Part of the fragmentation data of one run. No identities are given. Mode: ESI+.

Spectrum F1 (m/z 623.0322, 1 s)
strong (>30%): 477.9876 540.0060 558.0181 623.0306
medium (5-30%): 331.9530 393.9706 413.9759 415.9744 455.9887 475.9922

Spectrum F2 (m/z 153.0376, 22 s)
strong (>30%): 110.0285 136.0105
medium (5-30%): 108.0146 128.0387 153.0387
weak (<5%): 107.0479 110.0651 126.0236

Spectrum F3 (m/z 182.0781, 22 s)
strong (>30%): 95.0437 119.0452 123.0397 136.0716
medium (5-30%): 107.0450 109.0590 118.0527 120.0455 137.0757 147.0412

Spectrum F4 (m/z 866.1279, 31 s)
strong (>30%): 245.0975 644.0096
medium (5-30%): 246.0788 246.1028 531.8851 645.0180
weak (<5%): 511.8707

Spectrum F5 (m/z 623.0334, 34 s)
strong (>30%): 477.9901 540.0049 558.0154 623.0334
medium (5-30%): 393.9720 413.9783 415.9716 455.9856 475.9951 541.0049

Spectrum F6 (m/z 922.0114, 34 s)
strong (>30%): 922.0135
weak (<5%): 236.1324 245.1031 316.9409 566.0013 636.0128 663.9447 749.9008 789.9950

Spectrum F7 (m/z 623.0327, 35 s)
strong (>30%): 477.9911 540.0063 558.0175 623.0327
medium (5-30%): 331.9543 393.9716 413.9764 415.9746 455.9858 475.9960

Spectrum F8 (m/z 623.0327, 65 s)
strong (>30%): 477.9899 540.0053 558.0138 623.0311
medium (5-30%): 393.9699 413.9754 415.9724 455.9851 475.9923 541.0090

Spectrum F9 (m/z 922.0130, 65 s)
strong (>30%): 922.0096
weak (<5%): 643.1516 690.8157 789.9575 789.9977

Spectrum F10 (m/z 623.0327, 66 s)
strong (>30%): 477.9878 540.0054 558.0155 623.0311
medium (5-30%): 331.9527 393.9685 413.9768 415.9732 455.9883 475.9926

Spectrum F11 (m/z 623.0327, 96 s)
strong (>30%): 477.9907 540.0071 558.0184 623.0325
medium (5-30%): 331.9516 393.9705 413.9769 415.9704 455.9847 475.9940

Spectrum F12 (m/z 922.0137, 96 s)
strong (>30%): 922.0129
weak (<5%): 98.9527 275.0052 384.0673 622.0411 790.0044

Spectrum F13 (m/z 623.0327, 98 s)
strong (>30%): 477.9908 540.0052 558.0173 623.0321
medium (5-30%): 393.9714 413.9739 415.9724 455.9858 475.9954 541.0122

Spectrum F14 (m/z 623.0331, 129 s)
strong (>30%): 477.9901 540.0056 558.0180 623.0339
medium (5-30%): 331.9542 393.9726 413.9752 415.9713 455.9911 475.9945

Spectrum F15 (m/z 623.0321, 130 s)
strong (>30%): 477.9891 540.0049 558.0163 623.0333
medium (5-30%): 331.9532 393.9698 413.9795 415.9681 455.9883 475.9923

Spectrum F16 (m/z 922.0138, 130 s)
strong (>30%): 922.0135
weak (<5%): 206.9920 790.0154

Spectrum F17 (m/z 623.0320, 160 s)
strong (>30%): 477.9913 540.0038 558.0180 623.0321
medium (5-30%): 331.9527 393.9699 413.9777 455.9884 475.9944 541.0130

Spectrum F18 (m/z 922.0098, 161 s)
strong (>30%): 301.0673 922.0039
medium (5-30%): 301.0349
weak (<5%): 146.0743 226.0254 301.1324 302.0657 453.9532 790.9946

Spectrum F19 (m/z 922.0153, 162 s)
strong (>30%): 922.0081
medium (5-30%): 301.0715
weak (<5%): 301.1298 302.0703 303.0509 469.9176 677.9802

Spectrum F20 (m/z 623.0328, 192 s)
strong (>30%): 477.9889 540.0051 623.0328
medium (5-30%): 331.9525 393.9689 413.9747 415.9698 455.9888 475.9914 558.0169

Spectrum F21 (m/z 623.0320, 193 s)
strong (>30%): 477.9917 540.0066 558.0168 623.0320
medium (5-30%): 331.9526 393.9683 413.9764 415.9708 455.9857 475.9902

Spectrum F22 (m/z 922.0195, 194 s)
strong (>30%): 922.0148
medium (5-30%): 677.9873
weak (<5%): 584.9919

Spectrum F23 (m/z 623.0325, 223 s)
strong (>30%): 477.9886 540.0073 558.0145 623.0330
medium (5-30%): 393.9688 413.9774 415.9727 455.9874 475.9963 541.0113

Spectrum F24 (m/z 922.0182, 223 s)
strong (>30%): 922.0156
weak (<5%): 301.1358 565.9478 644.0123 690.8239 726.7024 759.4683 802.9806

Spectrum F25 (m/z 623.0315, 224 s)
strong (>30%): 477.9886 540.0059 558.0162 623.0301
medium (5-30%): 331.9504 393.9696 413.9757 415.9727 455.9897 475.9917

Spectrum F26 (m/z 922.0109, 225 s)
strong (>30%): 922.0062
medium (5-30%): 301.1127 789.9700
weak (<5%): 644.0076 749.9835

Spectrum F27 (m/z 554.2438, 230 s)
strong (>30%): 554.2424
medium (5-30%): 500.2178 518.2325 536.2351
weak (<5%): 225.0487 356.0798 501.2253 536.1769 537.2222 538.2231

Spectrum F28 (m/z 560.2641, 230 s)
strong (>30%): 560.2617
medium (5-30%): 558.2429
weak (<5%): 100.0718 242.0008 337.2095 337.2635 524.2388 525.2548 554.2256 554.2669

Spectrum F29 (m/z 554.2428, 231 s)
strong (>30%): 554.2486
medium (5-30%): 131.0771 147.9960 223.0659 225.0365 299.0629 500.2252 518.2178 534.2126 536.2422

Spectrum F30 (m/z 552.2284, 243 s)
strong (>30%): 552.2292
medium (5-30%): 126.0186 148.0030 411.2471 516.2150 534.2275 536.2264
weak (<5%): 500.2193 500.2451 517.1768

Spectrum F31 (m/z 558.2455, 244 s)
strong (>30%): 558.2490
medium (5-30%): 208.0542 218.0389 317.2135 337.2580 357.0691 358.1726 362.9458 537.2520 555.2548

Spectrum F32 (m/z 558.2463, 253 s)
strong (>30%): 555.2484 556.2479 558.2385
medium (5-30%): 148.0006 337.2471 524.2432 537.2153 538.2592 554.2288 556.1632

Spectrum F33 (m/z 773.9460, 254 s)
strong (>30%): 462.2656 463.2696 480.2769
medium (5-30%): 337.2508 464.2674 481.2807 498.2867 499.2903 516.2971
weak (<5%): 482.2779

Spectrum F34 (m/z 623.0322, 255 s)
strong (>30%): 477.9882 540.0047 558.0162 623.0323
medium (5-30%): 393.9688 413.9771 415.9718 455.9856 475.9927 541.0078

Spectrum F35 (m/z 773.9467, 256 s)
strong (>30%): 462.2655 463.2690 480.2756
medium (5-30%): 337.2509 464.2682 481.2793 498.2878 499.2909 516.2963
weak (<5%): 338.2537

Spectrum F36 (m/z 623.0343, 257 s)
strong (>30%): 477.9881 540.0053 558.0168 623.0318
medium (5-30%): 331.9534 393.9692 413.9749 415.9717 455.9874 475.9904

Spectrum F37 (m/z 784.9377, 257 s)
strong (>30%): 462.2664 480.2755 538.2800 539.2847
medium (5-30%): 337.2515 463.2684 481.2796 498.2877 520.2679 540.2772

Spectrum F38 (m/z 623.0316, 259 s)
strong (>30%): 477.9909 540.0058 558.0156 623.0324
medium (5-30%): 393.9716 413.9760 415.9719 455.9868 475.9943 541.0081

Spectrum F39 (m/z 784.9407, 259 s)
strong (>30%): 462.2652 480.2775 538.2790
medium (5-30%): 337.2499 463.2702 481.2800 498.2876 520.2688 539.2819 540.2817

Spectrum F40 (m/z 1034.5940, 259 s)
strong (>30%): 462.2657 463.2690 480.2754
medium (5-30%): 337.2503 464.2679 481.2791 498.2876 499.2909 516.2977
weak (<5%): 482.2763

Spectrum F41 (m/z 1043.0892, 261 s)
strong (>30%): 462.2665 480.2828 498.2885 516.3000 538.2831 1031.5801
medium (5-30%): 481.2785 517.3095 538.2242 539.2823

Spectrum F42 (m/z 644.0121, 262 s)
strong (>30%): 554.2464 555.2513
medium (5-30%): 149.0978 462.2615 538.2724 554.1630 555.1712 556.2432 572.2603 573.2728

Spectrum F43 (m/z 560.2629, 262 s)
strong (>30%): 560.2637
medium (5-30%): 558.2496
weak (<5%): 126.0158 337.2277 337.2621 506.2250 524.2480 554.2444 556.2575 557.2456

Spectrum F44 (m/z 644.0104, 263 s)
strong (>30%): 554.2490 555.2492
medium (5-30%): 319.2453 554.1608 556.2338 558.2407 560.2698 572.2512 630.2676 644.0084

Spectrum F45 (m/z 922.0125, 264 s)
strong (>30%): 922.0178
medium (5-30%): 260.0933 301.1443 302.1317 303.1420 560.2350 560.2657 789.9672 905.3950
weak (<5%): 611.6859

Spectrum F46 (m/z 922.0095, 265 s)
strong (>30%): 922.0126
medium (5-30%): 302.1294 560.2681
weak (<5%): 560.1083 834.4262

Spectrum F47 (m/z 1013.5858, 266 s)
strong (>30%): 462.2654 480.2793
medium (5-30%): 337.2562 463.2707 464.2522 480.2308 481.2740 498.2927 516.3099 560.2657

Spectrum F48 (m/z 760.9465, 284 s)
strong (>30%): 464.2838 465.2854 522.2862
medium (5-30%): 466.2800 482.2986 486.2650 487.2621 504.2790 505.2794 523.2854

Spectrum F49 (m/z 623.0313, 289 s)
strong (>30%): 477.9884 540.0051 623.0319
medium (5-30%): 331.9510 393.9693 413.9764 415.9724 455.9868 475.9930 558.0169

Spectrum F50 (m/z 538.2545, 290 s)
strong (>30%): 459.3036 538.2488
medium (5-30%): 147.9967 337.2537 413.2627 502.2262 502.2599 520.1855 520.2379 521.2346

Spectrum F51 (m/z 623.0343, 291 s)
strong (>30%): 477.9902 540.0081 558.0144 623.0333
medium (5-30%): 393.9693 413.9798 415.9684 455.9903 475.9957 541.0148

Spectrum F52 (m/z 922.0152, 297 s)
strong (>30%): 922.0147
medium (5-30%): 431.2661 462.2744 480.2575 569.1763 597.3035 602.2844 603.3248 677.9984 790.0062

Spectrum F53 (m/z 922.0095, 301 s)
strong (>30%): 922.0106
medium (5-30%): 301.1255
weak (<5%): 489.1500 575.2552 578.1866 643.9253

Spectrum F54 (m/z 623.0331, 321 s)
strong (>30%): 477.9902 540.0070 558.0156 623.0312
medium (5-30%): 331.9558 393.9706 413.9765 415.9710 455.9882 475.9926

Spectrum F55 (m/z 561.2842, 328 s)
strong (>30%): 142.9347 561.2834
medium (5-30%): 144.9298 147.9996 441.3371 442.3395 507.3352 526.2869 528.2616 528.3188

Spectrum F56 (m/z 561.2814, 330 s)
strong (>30%): 142.9355
medium (5-30%): 144.9321 441.3292 442.3451 528.3157 561.2811
weak (<5%): 147.9976 160.9437 162.9462 442.2824

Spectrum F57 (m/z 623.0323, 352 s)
strong (>30%): 477.9916 540.0054 558.0178 623.0316
medium (5-30%): 331.9524 393.9688 413.9729 415.9696 455.9829 475.9935

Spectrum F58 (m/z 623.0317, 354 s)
strong (>30%): 477.9857 540.0055 558.0223 623.0290
medium (5-30%): 393.9723 413.9781 415.9742 455.9883 475.9925 541.0101

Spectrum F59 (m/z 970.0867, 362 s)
strong (>30%): 349.0584
medium (5-30%): 104.1033 350.0343 350.0696 643.9461 644.0176 645.0246
weak (<5%): 134.9939 391.0798 485.2185

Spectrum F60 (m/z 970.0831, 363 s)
strong (>30%): 349.0582
medium (5-30%): 350.0168 350.0639 351.0692 644.0024
weak (<5%): 161.0020 367.0677 544.3597 645.0217 878.8917

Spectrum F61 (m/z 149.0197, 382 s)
strong (>30%): 121.0251 122.0268 149.0185
medium (5-30%): 111.0390

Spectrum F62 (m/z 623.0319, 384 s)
strong (>30%): 477.9861 540.0056 558.0159 623.0344
medium (5-30%): 331.9559 393.9694 413.9749 415.9716 455.9886 475.9970

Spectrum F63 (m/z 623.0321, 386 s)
strong (>30%): 477.9861 540.0087 558.0106 623.0318
medium (5-30%): 331.9489 393.9702 413.9767 455.9854 475.9890 541.0131

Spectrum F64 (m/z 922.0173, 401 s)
strong (>30%): 301.1374
medium (5-30%): 302.1455 644.0247 922.0132
weak (<5%): 176.0552 226.9380 226.9582 303.1384 319.1347 810.5912

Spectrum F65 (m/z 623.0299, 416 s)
strong (>30%): 477.9918 540.0067 558.0170 623.0336
medium (5-30%): 289.9452 393.9646 413.9782 415.9709 455.9885 475.9951

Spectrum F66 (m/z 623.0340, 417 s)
strong (>30%): 477.9932 540.0036 558.0165 623.0323
medium (5-30%): 331.9561 393.9686 413.9776 455.9819 475.9915 541.0106

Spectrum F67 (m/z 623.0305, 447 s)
strong (>30%): 477.9890 540.0052 623.0278
medium (5-30%): 289.9450 351.9589 393.9740 455.9863 475.9983 541.0089 558.0189

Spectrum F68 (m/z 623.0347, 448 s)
strong (>30%): 477.9878 540.0059 623.0336
medium (5-30%): 351.9611 393.9694 413.9787 415.9699 455.9843 475.9933 558.0082

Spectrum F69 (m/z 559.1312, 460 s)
strong (>30%): 559.1270
medium (5-30%): 225.0458 356.0750 506.3623
weak (<5%): 208.9216 342.0250 390.1293

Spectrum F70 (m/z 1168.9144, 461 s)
strong (>30%): 810.6008 811.5997
medium (5-30%): 146.9801 627.5309 751.5233 752.5334 810.4771 812.5967
weak (<5%): 628.5339 808.5883

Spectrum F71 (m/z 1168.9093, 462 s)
strong (>30%): 810.6010 811.5987
medium (5-30%): 146.9778 605.5483 627.5339 751.5253 752.5411 810.4692 812.5999
weak (<5%): 810.4214

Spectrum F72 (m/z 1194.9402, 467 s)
strong (>30%): 184.0704 788.6056 810.6010 811.6009
medium (5-30%): 185.0719 751.4792 751.5226 810.5150 811.5038 812.5936

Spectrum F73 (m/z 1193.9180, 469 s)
strong (>30%): 184.0695 810.5989 811.6010
medium (5-30%): 185.0688 784.5676 788.6033 789.5649 789.6119 810.4991 812.6226

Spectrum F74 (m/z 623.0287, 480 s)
strong (>30%): 477.9909 540.0071 623.0327
medium (5-30%): 331.9500 393.9696 415.9723 455.9830 475.9949 541.0074 558.0189

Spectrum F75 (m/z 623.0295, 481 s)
strong (>30%): 477.9838 540.0094 558.0130 623.0262
medium (5-30%): 331.9560 393.9699 413.9777 455.9759 475.9878 540.9925

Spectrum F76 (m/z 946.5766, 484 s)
strong (>30%): 146.9775 627.5248 751.5173 810.5914 811.5970
medium (5-30%): 146.9379 200.9463 605.5465 752.5312 812.6093

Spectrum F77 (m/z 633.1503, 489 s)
strong (>30%): 633.1482
medium (5-30%): 226.9449
weak (<5%): 225.0663 357.0707 373.0917

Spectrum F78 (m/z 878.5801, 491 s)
strong (>30%): 146.9791 627.5316 751.5323 810.5953 811.6105
medium (5-30%): 605.5510 606.5519 628.5364 751.4952 752.5297

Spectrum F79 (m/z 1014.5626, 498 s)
strong (>30%): 810.6017 811.6057
medium (5-30%): 146.9775 627.5113 628.5450 751.4625 751.5410 752.5298 810.4996 812.5954

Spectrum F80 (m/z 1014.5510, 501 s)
strong (>30%): 146.9789 751.5241 810.5966 811.6016
medium (5-30%): 627.5408 628.5301 752.5330 810.4510 811.5411 812.6019

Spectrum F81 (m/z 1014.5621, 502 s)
strong (>30%): 146.9792 751.5230 810.5971 811.5996
medium (5-30%): 605.5460 627.5186 628.5382 752.5184 810.4431 812.5809

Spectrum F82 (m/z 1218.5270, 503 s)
strong (>30%): 810.6020 811.5978
medium (5-30%): 184.0753 226.9518 751.5322 812.6238 835.6548 878.5820 878.7220 946.5800

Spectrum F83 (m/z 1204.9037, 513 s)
strong (>30%): 810.5974 811.6017
medium (5-30%): 184.0628 184.0788 226.9545 808.5721 810.4783 812.5386 812.6052 866.7424

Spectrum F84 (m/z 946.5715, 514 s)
strong (>30%): 146.9783 627.5221 751.5173 810.5969 811.6027
medium (5-30%): 226.9463 605.5515 628.5316 752.5461 812.5928

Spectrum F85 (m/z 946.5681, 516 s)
strong (>30%): 146.9769 627.5372 751.5229 810.6026 811.6003
medium (5-30%): 336.9247 605.5549 628.5344 752.5291 812.6083

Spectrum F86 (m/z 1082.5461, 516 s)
strong (>30%): 810.6019 811.5688 811.6121
medium (5-30%): 146.9798 226.9543 305.9784 627.5334 751.5146 810.4487 810.4961

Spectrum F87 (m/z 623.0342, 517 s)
strong (>30%): 540.0070 623.0306
medium (5-30%): 216.9280 351.9363 393.9697 455.9925 475.9900 477.9864 541.0057 558.0180

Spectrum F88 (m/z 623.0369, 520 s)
strong (>30%): 455.9879 475.9982 477.9910 540.0045 558.0143 623.0343
medium (5-30%): 393.9599 411.9947 413.9784 415.9697

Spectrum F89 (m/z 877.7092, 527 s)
strong (>30%): 146.9772 627.5217 751.5278 810.5919 811.6038
medium (5-30%): 200.9485 226.9502 605.5436 606.5328 752.5054

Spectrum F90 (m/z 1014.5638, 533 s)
strong (>30%): 146.9790 751.5278 810.5885 811.5996
medium (5-30%): 158.9662 200.9526 627.4974 627.5278 812.6086 877.7249

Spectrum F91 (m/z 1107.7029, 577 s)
strong (>30%): 226.9503
medium (5-30%): 135.0024 158.9648 200.9494 430.9112 498.8947 573.8373 810.5910 811.6085 903.7440

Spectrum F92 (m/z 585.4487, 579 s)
strong (>30%): 585.4456
medium (5-30%): 158.9626 160.0310 175.9557 200.9376 217.0872 226.9406 243.9221 529.3818 530.3929

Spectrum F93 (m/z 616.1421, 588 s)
strong (>30%): 616.1401
medium (5-30%): 239.0894 286.0073 286.9988 299.0572 300.0547 301.0577 357.0566 358.0668 359.0691

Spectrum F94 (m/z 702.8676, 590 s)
strong (>30%): 226.9495
medium (5-30%): 158.9635 227.9557 294.9175 362.9229
weak (<5%): 184.0778 200.9363 294.9460 430.9259 498.8557

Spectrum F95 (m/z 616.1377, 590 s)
strong (>30%): 167.0560 226.9429 286.0081 358.0685 616.1310
medium (5-30%): 216.9186 241.0922 275.1114 302.0557 359.0580

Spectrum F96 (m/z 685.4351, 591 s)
strong (>30%): 685.4357

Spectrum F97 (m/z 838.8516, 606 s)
strong (>30%): 226.9506 362.9282 430.9081
medium (5-30%): 294.9401 298.0220 363.9383 498.9176 566.8291 566.8885 634.8627

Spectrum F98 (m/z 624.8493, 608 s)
strong (>30%): 226.9479 622.0306
medium (5-30%): 158.9643 216.9237 218.9228 294.9418 340.3550 477.9711 539.9935 623.0330

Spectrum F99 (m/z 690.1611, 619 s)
strong (>30%): 216.9182 226.9478 690.1572
medium (5-30%): 200.9515 299.0500 360.0188 361.0152 362.0195 686.4253 687.4236

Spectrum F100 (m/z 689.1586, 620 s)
strong (>30%): 689.1569
medium (5-30%): 216.9193 226.9489 239.0942 357.0667 359.0234 360.0234 361.0354 685.4297 686.4274

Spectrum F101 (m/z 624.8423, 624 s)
strong (>30%): 226.9521 622.0331
medium (5-30%): 158.9594 200.9363 216.9223 218.9236 226.9127 539.9948 621.9844 623.0410

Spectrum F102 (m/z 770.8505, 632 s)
strong (>30%): 226.9492
medium (5-30%): 158.9619 294.9222 362.9195 430.9149
weak (<5%): 194.9989 200.9497 226.8838 227.9583 498.8989

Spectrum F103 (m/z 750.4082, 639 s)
strong (>30%): 709.3773 710.3785 711.3756
medium (5-30%): 216.9201 226.9495 709.1743 712.3148 712.3894 713.3706 750.4119

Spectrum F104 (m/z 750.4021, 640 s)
strong (>30%): 709.3773 710.3716 711.3781
medium (5-30%): 134.9930 216.9110 226.9484 270.9784 712.3113 712.3701 750.4078

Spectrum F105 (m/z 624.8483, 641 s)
strong (>30%): 216.9196 226.9506 622.0263
medium (5-30%): 158.9614 200.9487 340.3599 393.9735 477.9993 540.0125 623.0359

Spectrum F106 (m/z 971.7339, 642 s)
strong (>30%): 226.9451 362.9203 430.9106
medium (5-30%): 134.9992 294.9232 498.8999 839.7264 903.7496 904.7295 905.7181

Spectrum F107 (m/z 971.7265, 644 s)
strong (>30%): 226.9498 430.9157 904.7514
medium (5-30%): 158.9548 294.9303 362.9204 498.9012 566.8633 840.7079 903.7318

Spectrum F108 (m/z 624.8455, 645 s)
strong (>30%): 226.9484 622.0331
medium (5-30%): 158.9605 200.9500 216.9190 311.2867 477.9888 540.0098 621.9423 623.0381

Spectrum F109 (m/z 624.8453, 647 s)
strong (>30%): 226.9505 622.0258
medium (5-30%): 158.9606 200.9515 216.9233 393.9646 455.9947 540.0013 621.9540 623.0361

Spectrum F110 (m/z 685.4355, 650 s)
strong (>30%): 685.4359
medium (5-30%): 158.9561 175.0326 200.9539 204.9685 217.0684 226.9229 226.9530 273.1042 296.9014

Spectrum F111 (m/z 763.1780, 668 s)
strong (>30%): 226.9494 763.1763
medium (5-30%): 158.9626 167.0543 184.0677 299.0509 300.0574 356.0733 359.0334 361.0298

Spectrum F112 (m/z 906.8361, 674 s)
strong (>30%): 226.9522 362.9200
medium (5-30%): 158.9579 227.9491 243.9410 294.9349 430.9163 839.7175 903.7446 904.7484

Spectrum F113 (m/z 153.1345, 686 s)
strong (>30%): 153.1347
medium (5-30%): 96.0741 98.0780 111.0771 125.1016
weak (<5%): 97.0743 112.0873

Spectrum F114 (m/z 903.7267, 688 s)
strong (>30%): 226.9482 362.9222
medium (5-30%): 158.9591 227.9503 294.9392 430.9002 498.8876 566.8828 634.8785 903.7299

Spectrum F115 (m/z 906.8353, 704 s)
strong (>30%): 226.9499 362.9268 430.9123
medium (5-30%): 158.9595 227.9594 294.9391 498.8675 498.9071 566.8383 904.7376

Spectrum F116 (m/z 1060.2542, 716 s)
strong (>30%): 1060.2557
medium (5-30%): 167.0527 226.9409 239.0962 299.0615 301.0594 355.0684 356.0717 373.0815 505.1076

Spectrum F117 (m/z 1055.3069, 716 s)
strong (>30%): 167.0539 225.0447 239.0882 240.0944 299.0610 355.0650 359.0277 429.0785
medium (5-30%): 356.0618 415.0318

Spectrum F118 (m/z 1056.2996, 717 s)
strong (>30%): 239.0907 299.0601 355.0662 359.0249 415.0429 429.0891
medium (5-30%): 167.0552 240.0867 300.0498 356.0681

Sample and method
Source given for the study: animalia
MS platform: maXis
Preparation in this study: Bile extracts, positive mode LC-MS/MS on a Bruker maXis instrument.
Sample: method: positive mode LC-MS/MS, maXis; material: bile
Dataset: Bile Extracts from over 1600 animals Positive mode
